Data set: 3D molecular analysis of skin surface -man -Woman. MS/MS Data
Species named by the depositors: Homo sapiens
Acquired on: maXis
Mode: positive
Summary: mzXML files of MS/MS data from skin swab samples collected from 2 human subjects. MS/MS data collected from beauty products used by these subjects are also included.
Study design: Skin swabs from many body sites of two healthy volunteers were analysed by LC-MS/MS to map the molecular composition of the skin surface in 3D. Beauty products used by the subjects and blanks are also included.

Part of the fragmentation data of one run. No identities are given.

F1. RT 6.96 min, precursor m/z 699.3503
S (33-100%): 202.829; 311.157; 631.371; 632.365; 653.339; 696.308 | M (8-33%): 276.155; 339.071; 394.205; 429.327; 430.915; 655.358; 696.675; 697.320

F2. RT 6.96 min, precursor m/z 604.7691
S (33-100%): 604.772 | M (8-33%): 226.946; 278.146; 343.155; 409.216; 452.233; 541.769; 545.774; 557.216; 581.306; 593.796; 601.523; 601.799; 602.782

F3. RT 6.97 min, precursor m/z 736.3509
S (33-100%): 736.353 | M (8-33%): 226.946; 401.295; 434.718; 555.273; 680.848; 715.695; 718.914; 728.913; 732.835; 733.638; 733.719; 733.873; 734.485

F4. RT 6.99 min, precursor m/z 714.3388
S (33-100%): 714.338 | M (8-33%): 432.669; 631.371; 683.426; 711.862; 712.350 | W (0-8%): 148.047; 403.690; 417.222; 463.248; 469.326; 536.251; 690.008; 705.338

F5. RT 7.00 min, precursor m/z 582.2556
S (33-100%): 582.255 | M (8-33%): 235.107; 250.183; 251.128; 266.964; 283.154; 310.714; 447.913; 516.805; 562.910; 563.222; 565.245; 571.300; 571.766

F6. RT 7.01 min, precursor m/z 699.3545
S (33-100%): 631.367 | M (8-33%): 133.082; 233.058; 283.060; 415.769; 424.901; 434.883; 609.638; 632.367; 633.373; 634.403; 654.361; 678.673; 678.803

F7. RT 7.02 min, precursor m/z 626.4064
S (33-100%): 110.980; 203.045; 362.683; 366.213; 409.228; 414.208; 429.328; 538.821; 547.329; 547.831; 548.353; 602.612; 608.641; 612.374

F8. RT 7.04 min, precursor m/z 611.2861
S (33-100%): 611.289 | M (8-33%): 281.056; 300.065; 333.164; 458.719; 542.626; 579.273; 587.638; 590.275; 596.525; 608.362; 608.820; 609.265; 609.311

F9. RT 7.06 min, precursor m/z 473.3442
S (33-100%): 473.344 | M (8-33%): 159.000; 199.094; 239.151; 358.986; 405.180; 430.248 | W (0-8%): 226.949; 471.057; 471.247

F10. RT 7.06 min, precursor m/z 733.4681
S (33-100%): 733.473 | M (8-33%): 226.952; 305.148; 313.137; 345.153; 412.885; 477.230; 477.264; 479.231; 495.235; 499.270; 710.078; 720.805; 731.925

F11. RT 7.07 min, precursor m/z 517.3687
S (33-100%): 517.365 | M (8-33%): 149.134; 214.070; 281.055; 298.021; 299.059; 300.062; 310.908; 337.117; 368.273; 492.555; 498.896; 515.329; 515.372

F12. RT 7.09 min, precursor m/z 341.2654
S (33-100%): 341.264 | M (8-33%): 133.977; 154.115; 165.163; 185.007; 227.120; 269.054; 299.151; 300.159; 301.208; 312.061; 339.112; 339.281 | W (0-8%): 296.292
